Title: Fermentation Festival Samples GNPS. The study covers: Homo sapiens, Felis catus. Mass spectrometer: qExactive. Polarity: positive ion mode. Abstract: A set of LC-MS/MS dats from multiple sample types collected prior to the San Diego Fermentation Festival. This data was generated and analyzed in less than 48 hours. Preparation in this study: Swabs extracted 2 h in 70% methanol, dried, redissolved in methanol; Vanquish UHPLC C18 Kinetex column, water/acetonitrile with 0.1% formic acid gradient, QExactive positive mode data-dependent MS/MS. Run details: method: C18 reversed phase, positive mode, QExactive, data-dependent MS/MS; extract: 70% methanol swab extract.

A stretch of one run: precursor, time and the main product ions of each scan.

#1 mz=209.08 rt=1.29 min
mass=209.0787 | y=1000; mass=194.0572 | y=571; mass=123.0804 | y=308; mass=178.0621 | y=307; mass=151.1112 | y=216; mass=133.1013 | y=195; mass=149.0959 | y=186; mass=151.0758 | y=177; mass=109.0648 | y=162; mass=203.9375 | y=157

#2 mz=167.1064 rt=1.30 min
mass=167.1064 | y=1000; mass=107.0857 | y=965; mass=149.0960 | y=823; mass=109.0649 | y=809; mass=121.1012 | y=486; mass=125.0961 | y=271; mass=143.9753 | y=256; mass=115.9703 | y=211; mass=149.0231 | y=205; mass=149.0598 | y=198

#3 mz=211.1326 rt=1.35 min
mass=169.1221 | y=1000; mass=135.0804 | y=823; mass=109.0650 | y=740; mass=153.0908 | y=564; mass=151.1116 | y=394; mass=133.1010 | y=372; mass=211.1313 | y=311; mass=200.9181 | y=306; mass=193.1220 | y=222; mass=175.1116 | y=174

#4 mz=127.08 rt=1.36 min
mass=109.1014 | y=1000; mass=109.0650 | y=699; mass=116.9664 | y=194; mass=109.0289 | y=34

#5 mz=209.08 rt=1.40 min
mass=209.0790 | y=1000; mass=194.0571 | y=976; mass=178.0621 | y=558; mass=123.0804 | y=358; mass=151.1114 | y=229; mass=149.0960 | y=189; mass=166.0625 | y=174; mass=181.0855 | y=165; mass=179.0338 | y=165; mass=109.0653 | y=155

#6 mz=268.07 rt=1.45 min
mass=244.8854 | y=1000; mass=185.0804 | y=757; mass=216.8906 | y=728; mass=234.9023 | y=381; mass=153.0548 | y=333; mass=221.9933 | y=112; mass=158.9963 | y=101; mass=245.0319 | y=88; mass=186.0842 | y=85; mass=161.0115 | y=83

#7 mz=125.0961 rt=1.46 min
mass=125.0961 | y=1000; mass=107.0858 | y=828; mass=105.0703 | y=119; mass=109.0650 | y=46; mass=111.0443 | y=16; mass=107.0495 | y=14; mass=119.0607 | y=10

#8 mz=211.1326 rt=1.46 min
mass=169.1221 | y=1000; mass=109.0650 | y=759; mass=153.0908 | y=619; mass=135.0803 | y=499; mass=151.1117 | y=388; mass=211.1315 | y=323; mass=133.1012 | y=319; mass=200.9183 | y=258; mass=193.1223 | y=213; mass=175.1114 | y=173

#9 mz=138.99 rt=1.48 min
mass=115.9701 | y=1000; mass=121.0285 | y=164; mass=111.0804 | y=53; mass=121.1014 | y=49; mass=121.0651 | y=44; mass=114.9714 | y=30; mass=111.0443 | y=27; mass=113.9637 | y=11

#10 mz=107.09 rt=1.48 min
mass=105.0702 | y=1000; mass=105.0450 | y=24

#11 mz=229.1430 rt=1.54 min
mass=169.1221 | y=1000; mass=109.0650 | y=768; mass=153.0907 | y=599; mass=200.9182 | y=460; mass=151.1116 | y=430; mass=135.0803 | y=389; mass=218.9290 | y=273; mass=229.1404 | y=220; mass=133.1012 | y=212; mass=211.1330 | y=198

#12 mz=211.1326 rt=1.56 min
mass=169.1222 | y=1000; mass=109.0650 | y=659; mass=135.0803 | y=480; mass=153.0908 | y=413; mass=133.1012 | y=328; mass=151.1116 | y=325; mass=200.9183 | y=311; mass=211.1316 | y=306; mass=193.1220 | y=233; mass=175.1114 | y=167

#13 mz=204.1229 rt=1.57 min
mass=123.0806 | y=1000; mass=187.0964 | y=804; mass=141.0908 | y=392; mass=169.0858 | y=368; mass=151.0753 | y=319; mass=139.9820 | y=204; mass=105.0702 | y=58; mass=143.1070 | y=49; mass=125.0964 | y=46; mass=107.0858 | y=23

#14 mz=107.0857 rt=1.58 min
mass=107.0857 | y=1000; mass=105.0701 | y=506; mass=105.0448 | y=18

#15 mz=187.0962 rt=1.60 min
mass=123.0805 | y=1000; mass=151.0751 | y=228; mass=141.0908 | y=155; mass=105.0701 | y=124; mass=187.0962 | y=99; mass=169.0856 | y=91; mass=127.0754 | y=27; mass=101.0240 | y=23; mass=109.1014 | y=17; mass=133.0646 | y=14

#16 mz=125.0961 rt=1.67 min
mass=125.0961 | y=1000; mass=107.0858 | y=812; mass=105.0700 | y=71; mass=109.0649 | y=50; mass=107.0492 | y=18

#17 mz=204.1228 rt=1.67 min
mass=123.0805 | y=1000; mass=187.0963 | y=773; mass=141.0908 | y=383; mass=151.0752 | y=290; mass=169.0857 | y=288; mass=139.9820 | y=279; mass=143.1067 | y=70; mass=105.0701 | y=68; mass=125.0966 | y=53; mass=107.0858 | y=46

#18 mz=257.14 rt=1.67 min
mass=137.0596 | y=1000; mass=133.0647 | y=640; mass=165.0908 | y=351; mass=105.0701 | y=125; mass=163.0752 | y=85; mass=175.0757 | y=54; mass=221.1169 | y=39; mass=203.1063 | y=35; mass=181.0859 | y=32; mass=183.1013 | y=31

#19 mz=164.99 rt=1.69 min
mass=141.9782 | y=1000; mass=118.9631 | y=151; mass=116.9664 | y=72; mass=139.9820 | y=71; mass=123.0804 | y=51; mass=119.0856 | y=43; mass=133.0647 | y=39; mass=100.9524 | y=38; mass=137.0598 | y=33; mass=147.0802 | y=29

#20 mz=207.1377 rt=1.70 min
mass=149.0959 | y=1000; mass=207.1376 | y=726; mass=123.0806 | y=185; mass=107.0858 | y=150; mass=189.1279 | y=143; mass=147.1164 | y=100; mass=119.0856 | y=99; mass=161.1324 | y=96; mass=121.1011 | y=92; mass=165.1272 | y=90

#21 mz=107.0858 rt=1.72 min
mass=107.0858 | y=1000; mass=105.0701 | y=525; mass=105.0446 | y=15

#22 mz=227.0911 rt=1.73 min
mass=181.0493 | y=1000; mass=155.0701 | y=754; mass=140.0466 | y=438; mass=209.0806 | y=300; mass=123.0805 | y=131; mass=123.0441 | y=109; mass=227.0888 | y=103; mass=151.1115 | y=80; mass=209.1146 | y=66; mass=209.1530 | y=64

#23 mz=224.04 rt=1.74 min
mass=201.0235 | y=1000; mass=224.0394 | y=883; mass=183.0128 | y=148; mass=139.9821 | y=131; mass=116.9664 | y=119; mass=155.9748 | y=65; mass=177.9564 | y=40; mass=200.9721 | y=39; mass=200.9181 | y=36; mass=156.9822 | y=29

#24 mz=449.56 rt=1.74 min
mass=110.0715 | y=1000; mass=235.1188 | y=770; mass=207.1243 | y=604; mass=120.0810 | y=464; mass=228.1449 | y=315; mass=211.1187 | y=309; mass=365.2042 | y=269; mass=166.0507 | y=227; mass=249.1219 | y=186; mass=286.1652 | y=181

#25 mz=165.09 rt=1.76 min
mass=141.9782 | y=1000; mass=118.9631 | y=129; mass=165.0894 | y=117; mass=139.9820 | y=78; mass=116.9663 | y=68; mass=123.0804 | y=68; mass=119.0856 | y=46; mass=100.9523 | y=42; mass=147.0803 | y=38; mass=137.0960 | y=33

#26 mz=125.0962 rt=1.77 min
mass=107.0858 | y=1000; mass=125.0962 | y=995; mass=105.0702 | y=97; mass=109.0650 | y=49; mass=107.0496 | y=19; mass=119.0606 | y=13

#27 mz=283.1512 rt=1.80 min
mass=283.1507 | y=1000; mass=265.1407 | y=289; mass=247.1312 | y=13; mass=205.1215 | y=7; mass=225.1105 | y=6

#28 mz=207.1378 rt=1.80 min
mass=149.0960 | y=1000; mass=207.1377 | y=720; mass=123.0805 | y=323; mass=107.0858 | y=148; mass=189.1272 | y=146; mass=119.0856 | y=136; mass=161.1322 | y=128; mass=147.1166 | y=123; mass=165.1273 | y=104; mass=121.1013 | y=94

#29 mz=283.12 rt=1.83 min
mass=265.1407 | y=1000; mass=247.1321 | y=40; mass=205.1218 | y=27; mass=123.0421 | y=19; mass=207.1011 | y=19; mass=165.0892 | y=16

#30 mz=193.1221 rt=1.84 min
mass=193.1219 | y=1000; mass=147.1165 | y=892; mass=133.1011 | y=736; mass=105.0702 | y=564; mass=175.1115 | y=534; mass=169.9730 | y=488; mass=119.0857 | y=469; mass=107.0859 | y=368; mass=135.0807 | y=353; mass=141.9789 | y=298
